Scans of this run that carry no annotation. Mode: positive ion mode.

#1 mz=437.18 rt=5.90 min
strong (>30%): 119.0854 135.0806 239.1073 253.1230 267.1374 281.1170 295.1325 299.1273 313.1433 327.1596 341.1389 355.1546 359.1506 373.1657 391.1783 401.1570 405.1595 419.1718

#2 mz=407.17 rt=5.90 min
strong (>30%): 389.1596 407.1697
medium (5-30%): 241.1223 255.1382 269.1182 283.1323 287.1277 297.1482 301.1431 311.1270 315.1585 325.1432 329.1386 343.1548 347.1503 361.1654 371.1459 375.1461

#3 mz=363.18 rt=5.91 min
strong (>30%): 171.1171 215.1061 229.1220 239.1429 243.1381 257.1172 257.1535 271.1330 285.1127 285.1488 299.1277 299.1639 317.1384 317.1750 327.1593 345.1339 345.1705 363.1819

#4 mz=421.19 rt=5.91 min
strong (>30%): 385.1649 403.1788 421.1901
medium (5-30%): 227.1066 241.1228 255.1384 269.1166 279.1379 283.1324 297.1486 315.1591 339.1626 343.1199 343.1538 357.1299 357.1755 375.1824 403.1375

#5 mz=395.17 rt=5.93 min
strong (>30%): 171.1167 229.1222 243.1379 257.1173 271.1326 289.1438 299.1275 313.1431 317.1389 331.1541 349.1654 359.1496 377.1588 395.1700
medium (5-30%): 215.1069 253.1225 285.1483 303.1230

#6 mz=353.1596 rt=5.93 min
strong (>30%): 159.1173 173.0962 187.1120 215.1069 229.1224 233.1175 243.1380 247.1325 257.1173 261.1478 271.1328 275.1277 289.1431 307.1539 317.1380 335.1488 353.1589
medium (5-30%): 303.1273

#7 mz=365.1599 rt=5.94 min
strong (>30%): 241.1226 287.1279 301.1431 319.1545 347.1498 365.1599
medium (5-30%): 157.1015 199.1117 213.1274 227.1069 245.1172 255.1374 259.1330 269.1176 273.1489 305.1390 329.1385 347.1866

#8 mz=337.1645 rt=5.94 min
strong (>30%): 145.1015 171.1168 187.1121 203.1060 213.1273 217.0861 231.1010 231.1373 245.1172 245.1539 259.1332 273.1486 291.1591 301.1429 319.1194 319.1548 337.1648
medium (5-30%): 189.0908

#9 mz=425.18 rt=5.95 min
strong (>30%): 227.1069 229.1227 241.1220 255.1387 269.1170 283.1327 287.1274 301.1432 315.1224 315.1594 329.1378 343.1544 347.1498 361.1671 375.1476 389.1596 393.1576 407.1722

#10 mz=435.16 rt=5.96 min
strong (>30%): 435.1612
medium (5-30%): 95.0494 109.0650 135.0805 201.0907 311.1262 311.1630 325.1424 329.1372 339.1586 357.1330 371.1478 371.1909 389.1557 399.1844 403.1388 417.1469 417.1950

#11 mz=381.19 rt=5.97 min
strong (>30%): 215.1070 229.1221 243.1382 257.1176 271.1328 275.1279 285.1119 285.1479 289.1433 299.1638 303.1225 317.1387 335.1487 345.1708 349.1261 363.1441 363.1816 381.1908

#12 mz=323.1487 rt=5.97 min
strong (>30%): 171.1169 217.1224 245.1172 259.1327 277.1436 305.1379 323.1482
medium (5-30%): 157.1016 159.1170 161.0961 189.0912 199.1116 203.1068 231.1017 231.1373 263.1281 287.1278 305.1745

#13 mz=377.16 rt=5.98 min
strong (>30%): 359.1496 377.1590
medium (5-30%): 171.1171 211.1121 225.1280 243.1383 253.1227 257.1174 267.1381 271.1328 285.1483 299.1278 313.1431 317.1392 331.1541 341.1384 341.1757 359.1870

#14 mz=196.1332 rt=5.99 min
strong (>30%): 178.1227 196.1333
medium (5-30%): 150.0912
weak (<5%): 150.1274 164.0704

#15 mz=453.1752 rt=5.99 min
strong (>30%): 453.1736
medium (5-30%): 89.0599 157.1013 173.0962 189.0913 201.0912 241.1234 269.1169 283.1324 315.1230 329.1382 339.1213 357.1326 375.1413 403.1384 421.1493 435.1595 447.3469

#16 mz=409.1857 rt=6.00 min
strong (>30%): 109.0648 243.1390 257.1164 271.1331 285.1126 285.1484 299.1274 313.1433 317.1391 327.1595 331.1177 331.1550 345.1339 345.1711 373.1654 391.1299 391.1796 409.1880

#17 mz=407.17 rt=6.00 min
strong (>30%): 389.1578 407.1696
medium (5-30%): 241.1223 255.1384 269.1177 283.1323 297.1480 301.1431 311.1272 315.1587 325.1440 329.1382 343.1545 361.1651 371.1461 371.1893 375.1463 389.2053

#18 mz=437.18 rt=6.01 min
strong (>30%): 437.1862
medium (5-30%): 229.1232 253.1228 271.1332 285.1484 295.1323 299.1281 313.1433 341.1387 345.1340 355.1537 359.1500 373.1650 377.1594 387.1449 401.1560 405.1627 419.1693

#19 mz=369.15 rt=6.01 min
strong (>30%): 231.1020 245.1176 259.1310 273.1101 291.1210 305.1356 351.1416 369.1499
medium (5-30%): 159.1170 187.1124 203.1067 213.0919 217.1219 227.1070 263.1254 319.1157 333.1302 337.1252

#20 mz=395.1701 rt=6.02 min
strong (>30%): 317.1387 331.1544 377.1593 395.1697
medium (5-30%): 173.0967 215.1067 229.1222 243.1383 257.1172 271.1329 285.1483 289.1437 299.1278 313.1431 345.1346 349.1649 359.1494 363.1442

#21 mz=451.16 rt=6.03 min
strong (>30%): 109.0648 171.1168 173.0967 281.1175 309.1479 341.1759 345.1335 355.1546 369.1736 373.1228 373.1695 387.1383 387.1874 415.1772 419.1346 433.1456 433.1944 447.3469

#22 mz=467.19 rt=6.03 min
strong (>30%): 95.0491 109.0649 133.1013 135.0810 157.1013 165.0913 227.1071 253.1223 255.1024 311.1277 325.1433 343.1543 371.1490 389.1621 403.1774 431.1630 447.3499 449.1872

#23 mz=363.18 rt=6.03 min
strong (>30%): 271.1329 299.1640 317.1382 317.1751 345.1334 345.1711 363.1812
medium (5-30%): 171.1172 229.1222 243.1374 257.1176 257.1539 285.1119 285.1482 299.1273 303.1568 327.1592 331.1228

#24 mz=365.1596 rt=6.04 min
strong (>30%): 301.1430 319.1538 347.1494 365.1590
medium (5-30%): 199.1116 213.1272 227.1069 241.1223 255.1377 259.1321 269.1172 273.1484 287.1276 305.1382 329.1376 329.1753 333.1354 347.1859

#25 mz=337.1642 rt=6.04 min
strong (>30%): 231.1378 259.1326 273.1483 291.1588 301.1429 319.1541 337.1641
medium (5-30%): 157.1016 171.1170 173.0959 187.1118 213.1276 217.1218 245.1169 245.1535 255.1381 259.0966 277.1424

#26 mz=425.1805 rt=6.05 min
strong (>30%): 109.0653 177.0911 227.1077 241.1230 255.1012 255.1387 283.1324 287.1280 301.1429 315.1591 329.1383 333.1336 347.1492 361.1652 375.1453 389.1580 393.1601 407.1711

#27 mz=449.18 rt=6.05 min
strong (>30%): 449.1866
medium (5-30%): 95.0494 119.0857 159.0812 265.1245 297.1482 311.1271 325.1428 339.1592 343.1553 353.1393 367.1538 371.1494 385.1654 389.1613 417.1580 431.1672 447.3479

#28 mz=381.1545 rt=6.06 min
strong (>30%): 303.1225 317.1387 349.2491 363.1444 381.1531
medium (5-30%): 173.0963 215.1071 229.1227 243.1015 257.1169 275.1281 285.1125 289.1435 335.1486 345.1329 345.1708 349.1314 363.1815

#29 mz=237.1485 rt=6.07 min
strong (>30%): 237.1486
medium (5-30%): 109.0649 121.0650 131.0857 135.0805 149.0962 159.1170 163.0755 177.0910 177.1272 181.0859 191.1067 219.1378
weak (<5%): 107.0856 119.0856 133.1012 137.0598 139.0754

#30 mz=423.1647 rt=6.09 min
strong (>30%): 423.1615
medium (5-30%): 211.1122 229.1225 253.1231 271.1316 285.1107 299.1260 317.1369 327.1208 341.1739 345.1330 359.1482 363.1425 377.1588 387.1840 391.1373 405.1462 405.2005

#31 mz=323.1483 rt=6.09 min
strong (>30%): 259.1328 305.1381 323.1476
medium (5-30%): 157.1015 161.0960 171.1170 175.1119 189.0910 199.1117 203.1065 217.0859 217.1226 231.1381 245.1172 263.1256 277.1437 287.1278 305.1746

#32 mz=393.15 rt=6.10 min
strong (>30%): 393.1524
medium (5-30%): 227.1070 241.1222 255.1385 269.1175 269.1517 273.1117 287.1277 301.1431 315.1225 329.1388 329.1747 333.1332 347.1493 357.1711 361.1274 375.1437 375.1814

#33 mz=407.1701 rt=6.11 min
strong (>30%): 389.1571 407.1693
medium (5-30%): 241.1225 255.1380 269.1173 283.1326 287.1275 297.1485 301.1429 311.1273 315.1591 325.1435 329.1383 343.1543 347.1512 361.1656 371.1470 375.1478

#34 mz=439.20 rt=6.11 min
strong (>30%): 109.0648 227.1075 241.1223 255.1018 283.1325 287.1281 297.1482 301.1070 301.1434 315.1290 315.1586 329.1389 343.1541 361.1260 361.1687 407.1261 421.1465 421.1938

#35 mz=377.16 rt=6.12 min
strong (>30%): 359.1491 377.1589
medium (5-30%): 129.0547 167.1432 211.1122 225.1275 229.1224 253.1229 271.1330 285.1484 299.1280 313.1432 313.1797 317.1390 331.1544 341.1384 345.1362 359.1877

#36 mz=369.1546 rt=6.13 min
strong (>30%): 231.1017 273.1105 291.1205 305.1360 319.1157 351.1410 369.1497
medium (5-30%): 173.0961 185.0961 187.1117 189.0913 199.1117 203.1064 217.1225 245.1173 259.1329 333.1302 337.1248

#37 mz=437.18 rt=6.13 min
strong (>30%): 109.0649 119.0858 239.1076 253.1219 267.1375 271.1327 285.1484 295.1326 299.1275 313.1427 341.1385 355.1542 359.1495 373.1660 391.1778 401.1530 405.1584 419.1707

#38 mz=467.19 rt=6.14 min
strong (>30%): 93.0701 107.0857 109.0651 119.0859 123.0805 227.1066 269.1176 283.1324 325.1433 329.1390 343.1547 371.1478 389.1610 403.1771 417.1537 431.1615 447.3453 449.1826

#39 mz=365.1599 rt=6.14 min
strong (>30%): 301.1433 319.1544 347.1498 365.1592
medium (5-30%): 171.1169 199.1115 213.1275 227.1070 241.1219 245.1173 259.1325 273.1486 287.1278 305.1387 329.1379 329.1750 333.1364 347.1867

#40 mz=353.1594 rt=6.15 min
strong (>30%): 173.0963 187.1118 215.1072 229.1227 247.1325 257.1166 275.1279 289.1434 307.1538 317.1386 335.1490 353.1593
medium (5-30%): 157.1012 201.0910 271.1330 293.1387 303.1227 317.1747

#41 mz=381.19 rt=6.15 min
strong (>30%): 157.1016 215.1068 229.1224 243.1018 257.1174 275.1277 285.1119 289.1437 299.1639 303.1225 317.1389 317.1752 335.1487 345.1708 349.1297 363.1439 363.1813 381.1921

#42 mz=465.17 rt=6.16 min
strong (>30%): 465.1710
medium (5-30%): 109.0649 123.0800 133.1012 211.1109 227.1088 281.1152 295.1311 309.1458 313.1418 341.1371 369.1326 387.1393 401.1579 419.1660 433.1457 447.1544 447.3423

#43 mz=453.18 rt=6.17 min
strong (>30%): 95.0490 107.0859 109.0649 123.0803 269.1166 297.1116 297.1476 301.1425 311.1266 315.1215 329.1377 343.1538 357.1321 375.1412 421.1494 435.1582 435.2854 447.3460

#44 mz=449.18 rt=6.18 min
strong (>30%): 431.1676 449.1860
medium (5-30%): 93.0700 107.0856 145.1341 161.0962 199.1126 241.1222 283.1328 311.1283 325.1436 367.1532 371.1460 385.1605 403.1715 413.1538 417.1559 447.3483

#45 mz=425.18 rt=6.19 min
strong (>30%): 167.0706 173.0963 227.1081 241.1228 245.1173 255.1382 269.1171 283.1320 301.1429 315.1220 329.1385 343.1537 347.1494 361.1660 375.1457 389.1562 407.1697 425.1841

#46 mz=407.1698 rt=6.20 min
strong (>30%): 389.1591 407.1690
medium (5-30%): 241.1226 269.1173 283.1323 297.1476 301.1430 311.1271 315.1590 325.1428 329.1384 343.1544 347.1499 357.1338 361.1651 371.1457 375.1455 389.1985

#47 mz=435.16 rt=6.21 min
strong (>30%): 435.1596
medium (5-30%): 109.0650 215.1067 297.1467 311.1249 325.1409 339.1198 353.1728 357.1310 357.1712 371.1461 371.1900 375.1418 389.1533 399.1835 403.1347 417.1434 417.1910

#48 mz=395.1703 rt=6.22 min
strong (>30%): 215.1070 229.1224 243.1384 257.1173 271.1328 285.1122 285.1483 289.1430 299.1274 303.1590 317.1385 331.1543 345.1342 349.1650 359.1487 363.1445 377.1605 395.1703

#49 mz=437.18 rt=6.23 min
strong (>30%): 419.1673 437.1852
medium (5-30%): 95.0493 107.0857 109.0652 225.1283 253.1226 295.1322 299.1277 313.1432 327.1589 341.1388 355.1545 359.1494 373.1653 391.1780 401.1544 405.1584

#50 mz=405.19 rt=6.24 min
strong (>30%): 341.1755 369.1727 387.1372 387.1850 405.1931
medium (5-30%): 159.0809 253.1236 267.1386 281.1177 281.1541 295.1684 299.1274 313.1431 327.1261 327.1595 341.1382 359.1479 359.1863

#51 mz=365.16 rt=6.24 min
strong (>30%): 301.1443 347.1504 365.1598
medium (5-30%): 171.1172 199.1120 217.1220 227.1073 241.1224 245.1168 259.1328 273.1494 287.1286 301.1798 305.1394 319.1550 329.1389 329.1760 347.1872

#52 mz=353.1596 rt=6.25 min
strong (>30%): 173.0961 175.1118 187.1120 215.1074 229.1225 231.1745 243.1386 247.1329 275.1279 275.1641 289.1435 293.1385 303.1227 307.1538 317.1380 335.1493 353.1593
medium (5-30%): 321.1339

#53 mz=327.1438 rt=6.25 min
strong (>30%): 119.0856 161.0963 175.0754 189.0911 203.1071 207.1011 217.0863 221.1163 231.1018 235.0962 245.0805 249.1115 253.1066 267.1224 277.1074 295.1169 309.1339 327.1389

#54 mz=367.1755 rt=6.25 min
strong (>30%): 117.0912 173.0964 201.0914 201.1273 215.1073 229.1222 243.1383 257.1171 271.1328 285.1484 289.1070 289.1432 303.1586 317.1387 331.1542 335.1132 349.1652 367.1750

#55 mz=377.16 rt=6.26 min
strong (>30%): 377.1589
medium (5-30%): 157.1012 171.1174 211.1126 215.1069 243.1385 271.1327 285.1484 299.1279 313.1430 313.1797 317.1390 331.1544 341.1396 341.1756 345.1365 359.1489 359.1877

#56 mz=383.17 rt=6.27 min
strong (>30%): 119.0856 161.0962 199.1118 217.1229 227.1073 245.1170 259.1328 273.1119 273.1475 287.1275 301.1430 305.1380 319.1540 333.1335 347.1493 351.1451 365.1606 383.1740

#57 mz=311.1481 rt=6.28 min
strong (>30%): 205.1225 233.1174 265.1434 311.1482
medium (5-30%): 83.0493 97.0649 109.1013 125.0597 137.0597 159.1172 173.0961 187.1119 191.1068 215.1071 247.1326 251.1275 261.1121 293.1383

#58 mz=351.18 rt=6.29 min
strong (>30%): 157.1014 159.1171 203.1071 217.1223 231.1019 245.1168 245.1543 259.1329 273.1122 273.1485 287.1279 287.1641 305.1379 315.1586 319.1175 333.1326 333.1701 351.1811

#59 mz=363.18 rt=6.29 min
strong (>30%): 229.1222 285.1485 299.1635 317.1752 327.1589 345.1705 363.1812
medium (5-30%): 197.1328 211.1123 225.1277 239.1440 243.1382 257.1165 257.1540 271.1334 271.1684 317.1386 345.1331

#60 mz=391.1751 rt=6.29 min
strong (>30%): 149.0235 373.1653 391.1750
medium (5-30%): 197.1328 199.1122 225.1275 253.1236 267.1380 271.1332 285.1487 295.1325 299.1638 313.1430 327.1592 331.1553 345.1705 355.1541 359.1516

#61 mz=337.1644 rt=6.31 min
strong (>30%): 213.1272 231.1378 259.1328 273.1486 291.1589 301.1430 319.1542 337.1643
medium (5-30%): 159.1171 171.1172 173.0963 203.1066 217.1219 231.1021 245.1165 245.1530 255.1382 277.1439

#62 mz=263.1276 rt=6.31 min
strong (>30%): 151.0755 189.1275 217.1227 263.1280
medium (5-30%): 83.0494 105.0700 121.0649 133.0649 135.0806 157.1013 171.1172 175.1120 193.1226 199.1118 203.0703 203.1062 235.1330 245.1165

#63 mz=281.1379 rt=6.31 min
strong (>30%): 151.0755 217.1226 235.1329 263.1278 281.1382
medium (5-30%): 105.0700 119.0855 133.1012 135.0805 147.1170 161.0963 175.1117 189.0912 189.1272 193.1222 203.1068 221.1164 245.1170

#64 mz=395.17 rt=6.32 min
strong (>30%): 229.1222 271.1330 299.1277 317.1387 331.1542 377.1577 395.1693
medium (5-30%): 171.1172 173.0964 211.1120 243.1380 257.1172 285.1485 289.1439 345.1344 349.1653 359.1484 363.1454

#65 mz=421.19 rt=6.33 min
strong (>30%): 357.1702 403.1782 421.1882
medium (5-30%): 107.0856 171.1166 255.1387 269.1540 283.1328 297.1478 311.1273 311.1642 315.1585 325.1432 339.1598 343.1546 375.1844 385.1639 389.1648

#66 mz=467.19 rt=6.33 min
strong (>30%): 467.1900
medium (5-30%): 95.0494 107.0856 109.0650 135.0808 269.1172 283.1321 311.1269 339.1236 343.1546 353.1392 371.1489 389.1617 403.1761 417.1555 435.1726 447.3468 449.1790

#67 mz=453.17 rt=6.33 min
strong (>30%): 453.1689
medium (5-30%): 95.0493 109.0646 123.0807 135.0807 145.1014 149.0963 227.1068 269.1172 283.1318 297.1111 311.1273 329.1385 343.1548 357.1334 375.1426 435.1553 447.3479

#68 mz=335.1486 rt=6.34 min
strong (>30%): 289.1432 317.1386 335.1480
medium (5-30%): 157.1012 159.1168 173.0964 187.1121 211.1119 215.1069 229.1222 243.1375 257.1169 271.1329 271.1689 275.1284 299.1640 303.1242 317.1750

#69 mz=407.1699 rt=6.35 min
strong (>30%): 407.1693
medium (5-30%): 171.1169 241.1221 269.1535 283.1331 297.1476 301.1431 311.1271 315.1238 315.1565 329.1386 343.1545 357.1340 361.1651 371.1457 375.1461 389.1562 389.2067

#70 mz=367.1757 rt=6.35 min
strong (>30%): 157.1012 173.0961 201.0913 215.1070 229.1224 243.1015 243.1382 261.1490 271.1326 285.1483 289.1071 289.1432 303.1586 321.1697 331.1537 335.1125 349.1653 367.1748

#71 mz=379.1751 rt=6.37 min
strong (>30%): 269.1533 297.1482 301.1429 315.1586 333.1697 343.1544 361.1650 379.1751
medium (5-30%): 157.1014 171.1170 213.1273 215.1071 241.1212 255.1382 273.1484 283.1329 287.1277 287.1642

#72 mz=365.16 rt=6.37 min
strong (>30%): 287.1277 347.1497 365.1590
medium (5-30%): 171.1170 199.1119 227.1070 241.1227 245.1169 259.1322 273.1485 301.1432 301.1794 305.1389 319.1539 329.1381 329.1753 333.1340 347.1865

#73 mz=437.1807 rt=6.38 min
strong (>30%): 437.1825
medium (5-30%): 109.0648 157.1008 173.0960 203.1071 253.1230 271.1346 285.1505 299.1299 313.1456 341.1409 355.1564 359.1519 373.1667 401.1541 405.1595 405.2029 419.1670

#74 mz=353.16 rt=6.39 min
strong (>30%): 173.0964 187.1117 215.1073 229.1225 247.1329 257.1176 275.1277 289.1435 293.1383 317.1381 335.1489 353.1588
medium (5-30%): 119.0858 233.1175 243.1382 261.1118 307.1544 321.1338

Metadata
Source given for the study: environmental samples
Acquired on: Q Exactive
Study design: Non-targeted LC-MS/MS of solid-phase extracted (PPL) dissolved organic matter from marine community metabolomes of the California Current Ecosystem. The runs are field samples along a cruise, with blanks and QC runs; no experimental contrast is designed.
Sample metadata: latitude and longitude as deposited: 34.85 N, 121.45 W; extract: PPL solid-phase extraction, methanol elution; method: C18 reverse phase, positive ESI, Q Exactive; material: seawater dissolved organic matter
Dataset: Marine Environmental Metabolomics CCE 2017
